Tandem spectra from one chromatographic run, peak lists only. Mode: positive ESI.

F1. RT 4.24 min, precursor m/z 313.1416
89.0609	39
109.1005	29
115.0729	28
123.1130	29
145.0192	27
146.9821	32
148.0547	32
149.0596	39
156.9791	33
157.0864	30
161.0666	140
174.0702	55
175.0950	44
181.0412	31
183.0775	37
189.0440	70
202.8611	32
203.0372	31
207.0589	25
208.0579	26
210.8993	28
225.0937	44
227.0553	29
251.0883	36
256.0000	30
270.0338	31
271.0486	28
272.1872	32
274.0490	39
275.0129	30
291.1255	96
293.0644	30
294.1614	31
297.8947	43
299.0849	30
313.1418	999

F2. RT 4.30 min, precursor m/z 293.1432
116.9203	109
122.0621	132
123.0407	121
133.0202	81
144.0785	87
146.0619	84
149.0987	118
156.0850	65
156.9950	67
160.0610	109
163.0264	90
165.9712	101
166.9198	123
168.0865	95
173.1061	81
183.0292	123
185.9725	81
195.0983	81
201.0036	84
206.9883	101
207.0567	93
210.8347	109
214.9605	93
215.0198	73
219.0247	93
220.9664	79
223.0152	84
224.9786	115
230.8381	70
236.9630	87
249.1132	95
252.0439	115
252.9161	73
275.0026	67
275.1259	126
293.1441	999

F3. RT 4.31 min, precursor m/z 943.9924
117.9882	159
157.0980	173
173.0792	149
197.1152	149
235.0384	187
269.0179	145
291.0554	322
305.0205	233
356.7490	149
361.0804	238
446.3658	163
449.8065	173
454.8879	210
462.7298	238
507.8267	187
520.8829	219
564.7964	173
582.6943	201
585.5349	163
593.6359	145
596.0983	145
596.7861	159
622.0654	173
635.1127	140
641.5154	210
644.9660	149
651.1111	187
669.8546	247
670.4480	182
681.5042	177
708.0171	140
726.8653	191
745.0009	210
747.9988	145
798.9308	149
943.9911	999

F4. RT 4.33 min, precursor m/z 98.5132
87.0055	999
87.5059	389
96.0106	545

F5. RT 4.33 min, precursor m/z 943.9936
98.9965	125
241.0702	145
247.0687	193
255.8524	125
258.8919	129
272.9937	113
273.0699	117
288.9877	117
322.8044	254
355.0869	117
355.2133	149
374.0691	129
394.8208	117
468.7786	137
476.9194	193
477.0597	153
538.9872	149
590.4600	153
598.8631	157
599.3953	141
607.6613	129
609.8033	129
619.6453	169
626.5934	201
627.8539	113
643.8690	133
652.8953	161
661.6639	129
665.6201	141
667.0823	177
724.8347	121
725.9935	161
729.9873	153
762.9554	125
818.8427	145
943.9911	999

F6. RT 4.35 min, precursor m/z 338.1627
89.0615	36
100.0481	30
100.9916	19
131.0740	26
133.0854	17
141.0504	29
144.0720	18
145.0194	21
149.0121	18
157.8903	34
165.0063	21
183.0244	17
186.0988	25
207.9170	22
218.9916	17
224.9439	19
235.0767	18
239.0913	19
241.0689	28
263.1187	21
265.9165	26
269.1187	18
278.0598	19
279.1129	19
284.7183	19
292.0481	17
314.1474	29
314.9785	17
318.1185	25
321.1395	19
326.9741	20
335.1584	25
335.6542	31
336.1554	20
336.6581	42
338.1624	999

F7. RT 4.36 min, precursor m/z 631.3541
87.0436	85
89.0611	286
130.0528	78
131.0708	72
133.0870	599
146.9948	85
155.0698	294
162.0224	93
163.0760	72
167.0825	80
177.1115	138
217.1015	70
239.1547	87
246.8248	70
283.1779	106
287.1558	174
327.0154	78
329.1312	102
330.8922	76
348.9748	85
349.1884	150
356.0135	72
357.9263	80
371.2273	78
381.9054	110
386.2569	74
390.9782	85
406.9615	78
446.7337	87
514.8726	83
532.0934	85
540.2353	80
554.2255	74
559.4344	99
629.3121	999
631.3483	923

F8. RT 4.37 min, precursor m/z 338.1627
99.9466	77
100.0765	85
107.0496	58
123.0803	62
126.0251	93
150.9705	77
154.9417	54
157.0182	79
158.9280	70
164.0289	105
165.0894	64
197.1154	97
208.0546	54
211.0180	85
217.1043	60
241.0498	103
248.9259	68
255.0012	107
256.0442	68
258.0138	64
258.0439	54
259.0629	83
265.9621	117
266.9708	64
270.0197	68
272.9753	89
279.1087	131
282.1713	52
283.0914	103
292.8765	97
318.0048	62
320.1776	60
321.1685	60
326.0326	95
328.6595	117
338.1602	999

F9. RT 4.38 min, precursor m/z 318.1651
89.0612	59
90.0620	46
94.0676	34
132.0562	60
133.0919	45
134.0264	36
138.9675	48
141.0877	50
141.9163	47
143.9479	33
147.0153	36
149.0606	38
152.0161	43
155.0713	40
157.9726	67
159.1255	57
161.0554	44
163.0790	39
167.0666	37
205.0438	40
209.0404	39
227.1077	51
227.9858	55
235.1172	48
238.0690	36
238.8767	36
246.8996	42
268.9712	37
275.0909	37
279.0829	32
281.1749	45
307.0893	33
307.6805	40
315.1458	40
316.1598	121
318.1658	999

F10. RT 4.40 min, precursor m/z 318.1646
81.0733	187
89.0612	171
100.9885	137
135.0779	266
141.0458	125
150.0692	225
154.9341	125
165.0786	208
167.0711	291
176.9842	121
184.0484	129
191.0331	125
193.1558	166
195.9868	183
200.8518	166
205.0689	121
220.1018	166
225.0688	142
227.0083	133
227.0397	150
240.0878	142
244.9764	179
256.0165	166
257.1440	137
263.0789	158
267.0012	133
278.1155	129
279.0768	137
294.1440	125
299.1519	187
300.2639	187
301.1127	179
304.8781	142
314.0499	196
316.2876	137
318.1636	999

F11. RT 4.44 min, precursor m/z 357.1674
87.0462	18
89.0606	77
99.0443	55
110.1145	23
111.0466	31
129.0539	23
133.0880	82
135.0787	26
138.0446	20
145.0173	54
155.0662	23
165.0817	32
174.0758	18
177.1178	25
183.0767	24
189.0451	39
204.0851	25
207.0524	62
208.1025	20
215.0715	20
230.1164	66
233.0731	60
251.0803	27
252.1286	21
260.1105	45
263.1580	19
283.1751	27
303.1070	35
303.1439	20
313.1417	22
321.1239	45
335.1001	22
335.1588	35
348.1887	22
349.1895	36
357.1670	999

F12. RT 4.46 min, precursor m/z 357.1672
89.0618	184
123.1211	75
129.0608	76
139.0725	71
145.0169	56
146.0259	49
148.8819	62
158.9991	73
159.0635	63
163.0268	59
164.9250	58
173.0803	53
175.0287	55
177.1123	60
180.0553	58
183.1140	76
186.0864	59
191.0682	56
199.1234	59
205.0882	73
219.1232	161
223.9961	58
230.1151	63
233.0709	62
241.0166	52
250.1575	83
269.1256	89
277.1009	122
280.9651	55
281.0446	76
305.0198	55
321.1322	52
330.9382	65
347.1609	56
349.1878	86
357.1673	999

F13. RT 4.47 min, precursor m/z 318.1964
80.0564	94
87.0422	37
89.0611	672
90.0632	102
96.0905	42
97.9743	39
102.0695	179
103.0667	48
105.0337	36
106.0505	36
111.0696	33
120.0824	45
124.0830	161
130.9990	37
132.0714	36
133.0869	999
142.0940	53
146.0938	188
155.1019	385
157.0173	34
164.1113	44
176.8871	32
177.1116	267
178.1198	32
183.0047	37
183.9664	33
212.0152	33
221.1375	86
239.0454	43
247.0190	39
254.9965	35
278.0191	34
278.1342	43
278.9875	49
279.9555	55
280.8849	34

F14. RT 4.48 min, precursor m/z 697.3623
89.0638	57
139.0075	38
155.0805	37
210.0309	37
215.1388	49
277.9548	32
301.9077	28
314.9283	35
326.9009	27
346.1137	31
370.0387	27
381.0547	25
384.0418	29
415.8955	40
433.3721	39
447.5472	33
454.9875	33
496.5307	39
534.4554	29
534.9091	27
553.9233	32
561.9575	25
580.0059	52
585.6814	30
600.0137	28
601.3031	34
602.9348	32
622.0375	33
635.3676	147
636.3906	61
656.8730	33
660.6986	25
679.2604	25
690.3078	29
694.4111	49
697.3599	999

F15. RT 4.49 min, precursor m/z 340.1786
90.0621	38
95.0852	42
142.9395	41
143.0774	42
144.0851	45
158.9168	46
161.0173	43
169.8662	35
178.9914	38
184.1401	46
197.0122	31
198.0069	32
210.1185	48
223.0149	47
226.0179	40
230.0784	47
234.8623	49
235.0005	45
242.1255	52
252.9351	35
261.7349	29
267.9889	41
268.9734	36
284.9657	41
285.0599	35
288.8864	36
294.1461	38
295.8960	35
317.9949	33
320.8642	40
321.0324	28
323.1577	33
335.2061	40
338.1108	228
338.1616	68
340.1798	999

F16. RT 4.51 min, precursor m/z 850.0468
210.9149	42
216.9569	39
225.0044	33
229.0005	45
243.9422	61
247.0662	32
287.9501	32
288.8195	32
297.9278	32
299.9291	69
316.9277	39
320.9145	31
321.1345	37
363.1501	33
389.1188	34
405.9782	32
418.9845	39
424.3894	33
440.8785	30
466.7387	31
477.8012	42
546.4898	32
599.9478	38
603.8578	34
635.9689	39
636.9647	30
675.9763	68
684.1577	32
688.9821	38
706.2729	42
749.3304	32
808.0004	999
809.0117	123
810.0074	57
847.4517	117
850.0482	78

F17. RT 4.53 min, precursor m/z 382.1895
87.0467	14
88.0482	6
89.0599	63
100.0521	9
111.0447	9
129.0549	15
133.0865	30
139.0089	7
147.0811	7
155.0726	18
175.0974	9
189.0454	14
195.1216	11
208.1017	22
217.1054	6
218.1143	7
230.1095	8
232.1030	9
252.1299	16
253.0851	7
274.1418	16
283.1131	9
287.1469	9
303.1382	11
305.1645	9
371.1921	20
371.6959	9
372.7007	11
379.1793	14
379.6828	75
380.1839	60
382.1900	999

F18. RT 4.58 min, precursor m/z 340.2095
80.0541	164
87.0463	40
87.0819	43
88.0496	43
89.0606	999
102.0686	203
102.8602	58
124.0809	245
133.0869	568
142.0938	38
146.0935	61
155.0990	485
160.9570	39
161.0227	37
164.1096	63
166.0577	35
169.9023	37
172.0633	28
177.1141	563
179.0345	35
183.0569	41
196.8965	37
199.1303	40
221.1359	114
233.0745	35
243.1203	37
251.1047	49
255.9997	37
260.0897	39
267.0706	72
269.0594	35
270.9109	40
278.9902	29
294.9691	43
318.2333	45
319.0729	41

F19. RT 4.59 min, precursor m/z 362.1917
89.0605	196
90.0629	46
100.0500	38
102.0688	38
131.0653	28
134.0933	34
153.0791	38
166.0649	29
173.1456	28
175.0324	29
177.1181	28
183.0342	31
188.1004	39
199.1066	33
206.8604	33
219.1215	29
221.1436	39
234.0560	36
243.1256	33
266.0076	29
288.0034	29
288.0315	31
289.0695	29
300.1721	31
301.1249	40
303.1167	36
310.9317	31
313.2205	43
319.1159	36
319.9633	40
320.9838	28
340.1490	30
351.2038	39
359.6827	47
360.1850	128
362.1937	999

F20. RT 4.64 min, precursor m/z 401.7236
89.0614	888
101.0594	116
111.0430	108
133.0863	999
155.1006	116
165.0821	138
166.0943	103
171.0233	124
177.1136	359
183.0891	105
186.0877	167
188.1050	113
196.1038	105
199.0995	140
208.0937	105
225.9990	113
232.0983	127
232.1317	259
252.1238	192
263.1415	224
283.1821	113
303.1444	167
303.1650	124
305.1528	189
315.0385	157
347.1754	130
357.1362	124
359.1329	108
363.2198	127
379.6859	162
382.2210	143
393.2064	416
394.2041	132
400.1795	111

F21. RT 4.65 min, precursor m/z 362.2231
80.0561	149
87.0459	75
89.0608	999
90.0621	25
102.0687	202
103.0714	15
107.0718	17
111.0744	69
124.0817	200
131.0696	30
133.0868	765
134.0905	43
142.0896	28
146.0948	127
147.9581	10
151.1034	20
155.0999	222
161.1162	11
164.1047	41
168.1082	39
175.0986	49
177.1134	419
178.1159	14
195.1247	28
199.1264	95
219.1200	17
221.1413	70
222.1416	14
239.1519	21
243.1498	15
265.1645	23
289.0425	11
317.0921	14
318.9406	11
320.6711	12
362.2220	22

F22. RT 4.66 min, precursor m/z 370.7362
79.0510	24
80.0559	112
84.0793	24
89.0609	999
90.0664	66
102.0688	84
107.0730	26
111.0468	42
124.0820	138
129.0615	40
131.0726	38
133.0868	529
134.0979	27
144.0791	113
146.0994	30
155.1000	123
166.0913	134
168.1146	25
175.1009	51
177.1135	386
178.1156	35
186.1268	23
188.1048	40
199.1283	41
214.8788	27
221.1368	125
222.0483	25
239.1562	28
242.9893	26
243.1499	72
265.1688	43
283.1725	52
340.2105	53
342.0475	24
362.2188	57
362.7485	29

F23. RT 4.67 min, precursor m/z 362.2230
80.0553	184
87.0434	96
89.0610	999
102.0685	218
111.0776	53
120.0753	46
124.0812	178
133.0866	941
142.0961	32
146.0953	90
155.1018	315
175.0975	54
177.1140	314
182.1004	30
183.0947	66
185.1105	32
199.0867	78
199.1241	97
200.0915	52
211.0856	38
212.0953	43
213.1030	78
221.1340	42
224.0498	35
227.1236	35
239.1465	32
255.1115	95
263.0071	30
273.1234	257
274.1314	37
283.1109	43
284.1263	29
301.1198	92
302.1277	43
333.1433	70
343.1305	170

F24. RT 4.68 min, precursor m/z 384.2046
80.0545	28
89.0604	77
111.0432	42
143.0043	31
144.0718	27
145.0207	20
145.0515	19
157.9633	21
166.0952	73
177.1133	31
181.0192	26
188.1056	26
195.1170	21
208.0578	31
210.9648	19
219.1244	25
223.0961	23
246.0966	20
246.9096	22
255.0320	24
257.0869	31
261.1106	23
299.1826	20
300.0735	23
301.0923	21
337.1209	26
343.0303	24
347.1266	21
355.2059	21
361.1826	19
373.7311	21
381.6991	62
382.1989	47
384.2044	999

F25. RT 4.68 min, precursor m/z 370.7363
80.0542	159
89.0611	999
101.0597	103
107.0720	244
111.0469	140
120.0103	159
124.0816	240
129.0391	109
129.0571	122
132.0834	125
133.0852	852
135.1165	109
136.9263	140
142.0945	165
155.1012	203
164.0754	103
165.1108	175
166.0994	134
175.0271	134
177.1128	537
188.1041	147
199.1253	140
221.1395	159
228.9745	134
243.1508	134
246.0713	137
253.0706	125
259.0951	106
271.0565	122
288.0612	109
289.0268	122
312.9699	112
332.2109	106
340.7129	131
362.2244	125
369.2274	109

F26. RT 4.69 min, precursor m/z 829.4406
99.0434	8
111.0453	9
133.0856	17
155.0707	15
177.1171	12
455.0619	5
808.4625	28
809.4723	12
810.4781	9
815.8679	6
824.4797	9
825.4893	29
826.4916	26
827.3870	6
827.4988	18
829.4400	999

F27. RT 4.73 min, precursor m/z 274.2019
85.0303	579
85.1046	20
97.0650	26
105.0680	24
111.0126	31
113.0255	24
113.0953	70
119.0680	22
123.0826	18
133.0614	22
144.1033	51
144.9908	13
145.0165	26
148.9835	18
151.9792	22
157.0847	24
163.0322	22
164.1159	20
166.0712	35
169.9911	24
185.0904	23
191.0237	21
197.1371	19
198.0081	13
205.0109	28
207.0514	14
215.1313	126
216.1367	18
216.9770	24
229.9977	21
233.0654	14
245.0151	32
252.2059	24
252.9257	18
268.9421	23
274.2031	999

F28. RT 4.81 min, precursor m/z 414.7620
80.0562	41
87.0457	57
89.0609	999
102.0681	58
107.0686	60
117.0922	25
124.0821	114
131.0714	40
133.0866	982
134.0909	59
142.0916	51
144.0781	76
146.0942	25
155.0994	226
166.0902	174
175.0938	28
177.1122	525
178.1191	51
187.0443	28
188.1031	42
199.1216	78
210.1149	51
221.1384	185
232.1314	32
239.1531	24
243.1534	72
265.1668	24
271.1230	24
283.1766	38
287.1776	24
309.1902	24
327.2097	42
331.1546	28
353.2196	33
397.2484	33
406.2508	91

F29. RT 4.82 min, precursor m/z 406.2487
80.0560	39
83.0502	45
87.0463	81
89.0607	999
90.0641	89
102.0683	218
111.0751	35
124.0801	41
131.0719	42
133.0866	982
134.0891	61
135.1023	43
145.0170	36
146.0943	133
151.0961	48
155.1004	244
177.1149	352
195.1295	72
199.1242	44
207.0541	60
221.1393	222
224.0534	37
229.0237	47
237.0063	40
239.1493	44
258.9767	50
265.1653	70
284.1771	43
284.9345	45
312.9901	38
331.0240	66
333.0398	49
343.0168	51
370.1679	50
389.1842	95
404.1975	84

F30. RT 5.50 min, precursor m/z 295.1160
97.0759	91
107.0856	112
119.0850	173
127.0407	56
130.9988	70
135.0824	70
136.9317	98
139.1114	72
140.9601	65
156.9937	61
179.0152	70
184.9887	84
188.0278	56
189.0079	68
205.0046	119
210.0518	72
235.0681	51
235.0950	47
237.1460	72
238.9598	70
243.0981	101
251.1048	80
254.9944	89
257.1023	54
257.2440	65
261.0792	89
265.0727	70
268.9947	98
270.9653	47
273.0176	94
274.1056	61
275.1718	87
295.1146	999

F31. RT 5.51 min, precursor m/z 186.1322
75.0244	199
79.0227	203
93.0341	47
99.0484	40
99.0617	60
109.0472	69
121.0645	58
127.0960	453
130.0459	56
143.0876	71
144.0071	34
145.1047	147
146.0344	67
152.9644	47
156.0602	98
162.0163	42
163.0131	63
163.1151	999
163.1615	58
165.1133	62
181.1276	306
181.9537	53
182.1225	40
183.1297	62
186.1294	341

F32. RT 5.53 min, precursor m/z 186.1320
75.0254	55
77.0049	21
79.0218	84
81.0683	28
83.0872	20
84.9598	24
89.0426	63
93.0372	18
95.0196	29
99.0643	28
107.0528	23
109.0643	24
116.9702	26
117.0740	15
121.0703	55
123.1152	27
127.0948	96
131.0048	32
134.9689	21
135.9460	19
143.9205	21
145.0132	25
145.0673	29
145.1063	356
145.9356	56
146.1089	60
147.1004	38
163.0040	32
163.1162	999
164.0617	27
164.1208	55
165.1078	26
165.9477	26
181.1254	269
181.9548	54
186.1340	69

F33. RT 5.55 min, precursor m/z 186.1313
75.0275	135
77.0050	72
79.0268	26
84.0900	30
84.9588	62
89.0436	43
99.0651	47
99.0799	28
107.0555	33
115.0672	24
117.0394	24
117.9819	25
121.0684	42
124.0299	21
125.9867	23
127.0954	162
128.0693	20
128.9335	20
128.9502	25
135.0866	24
143.9984	21
145.1053	325
145.9273	21
146.1056	40
149.0116	22
161.9411	24
161.9689	28
163.0049	24
163.1164	999
163.9414	51
164.0620	74
164.1155	100
164.9848	21
181.1255	417
182.1243	20
186.1317	204

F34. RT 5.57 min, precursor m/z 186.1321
75.0311	57
80.0578	19
83.0867	34
84.9607	21
88.9540	24
89.0425	45
93.0385	47
99.0610	22
107.0561	31
109.0580	20
113.9655	22
116.0516	22
117.0738	26
118.9412	24
121.0683	19
121.1005	22
127.0944	330
130.9970	19
145.1066	258
146.1073	20
147.0822	21
161.9469	22
163.0823	21
163.1159	999
163.9449	64
164.0627	43
164.1172	59
165.1212	66
166.9849	45
171.0274	25
176.0026	22
176.0349	30
176.9382	23
181.1266	229
183.1365	25
186.1333	134

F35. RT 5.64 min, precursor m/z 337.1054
84.9574	146
131.0022	120
147.0008	266
151.1013	89
160.1219	186
163.1112	160
165.0047	129
174.9867	89
185.0847	271
194.9114	164
217.9815	146
221.0443	169
232.0861	186
243.0506	275
248.0886	151
251.9754	226
259.0114	102
263.0990	142
268.0219	173
269.0675	146
275.1332	133
281.2519	102
283.0978	107
284.8937	93
289.0252	151
290.1003	204
293.0722	115
302.0291	164
303.1253	155
308.9075	102
310.1681	93
318.0404	138
333.1553	115
335.1480	431
335.2143	102
337.1049	999

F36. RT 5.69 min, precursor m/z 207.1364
84.9599	177
105.0025	42
107.0496	57
111.0824	106
120.0026	45
125.9871	22
131.0023	246
142.9451	19
144.0000	123
146.0608	98
149.0144	64
154.0663	72
155.1138	37
157.0243	39
157.0485	64
161.0099	64
165.9358	30
167.0195	54
167.0843	39
175.1514	47
184.9880	61
194.1051	56
207.1369	999

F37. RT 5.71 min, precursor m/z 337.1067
81.0740	80
83.0869	73
100.9946	99
109.0645	90
114.9538	109
131.0843	87
137.0563	85
142.9465	38
163.0762	52
169.0381	64
182.9740	78
184.8359	73
193.0173	64
197.9923	104
202.0146	80
225.1867	54
225.9333	31
235.1366	76
253.9858	76
261.9098	76
262.9220	45
263.0445	66
263.3062	33
265.0805	165
266.9923	92
274.1071	71
277.1295	64
278.0289	59
284.1646	83
298.8982	64
303.0636	80
306.0052	54
309.1465	80
319.1012	50
319.1972	76
337.1103	999

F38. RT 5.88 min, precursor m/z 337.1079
109.1032	131
127.0080	107
128.9693	70
136.9295	104
165.0899	97
167.0702	91
171.0437	64
173.0127	122
174.9897	79
177.0845	82
181.0887	67
190.8492	113
192.9460	82
193.0542	73
196.0163	152
206.0486	70
208.9545	85
231.0612	131
240.8654	82
253.0568	104
277.0945	171
278.9609	79
279.8376	131
287.0812	94
288.9997	88
302.1200	67
305.8758	110
308.9043	107
317.1470	97
318.1669	82
319.1619	76
320.1125	67
327.0846	88
335.1857	76
335.2370	104
337.1054	999

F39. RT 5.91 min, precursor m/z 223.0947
95.0517	73
111.9688	38
113.0344	36
115.0413	32
127.0385	43
135.0848	47
139.0074	68
139.9264	39
141.9563	39
153.1295	51
155.0764	61
157.0175	46
159.0815	31
161.0968	34
164.1202	38
164.9889	126
167.0439	26
177.1000	51
179.0023	34
182.0585	43
182.9469	31
182.9981	95
191.0031	34
195.0342	22
195.9703	26
199.0342	47
201.0070	147
207.1363	35
219.0163	257
223.0937	999

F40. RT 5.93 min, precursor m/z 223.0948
95.0876	5
97.0271	10
97.9699	7
100.9924	11
107.0887	8
111.0426	6
113.9620	15
126.0512	9
127.0507	14
139.0736	9
141.9579	11
149.0950	7
152.9441	8
159.9692	5
163.0757	8
164.9859	32
167.0311	8
175.0219	6
176.0325	5
182.9974	90
184.0097	10
184.9702	11
194.0955	8
195.9767	8
200.9813	8
201.0090	135
202.0074	8
204.9954	7
206.9796	5
207.0329	20
208.0278	6
210.1203	15
219.0170	127
220.0259	9
223.0947	999

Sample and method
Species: Mus musculus
MS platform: maXis 4G
Extract: methanol
Setting: specific-pathogen-free
Material: portal vein blood plasma
Dose: undiluted
Study: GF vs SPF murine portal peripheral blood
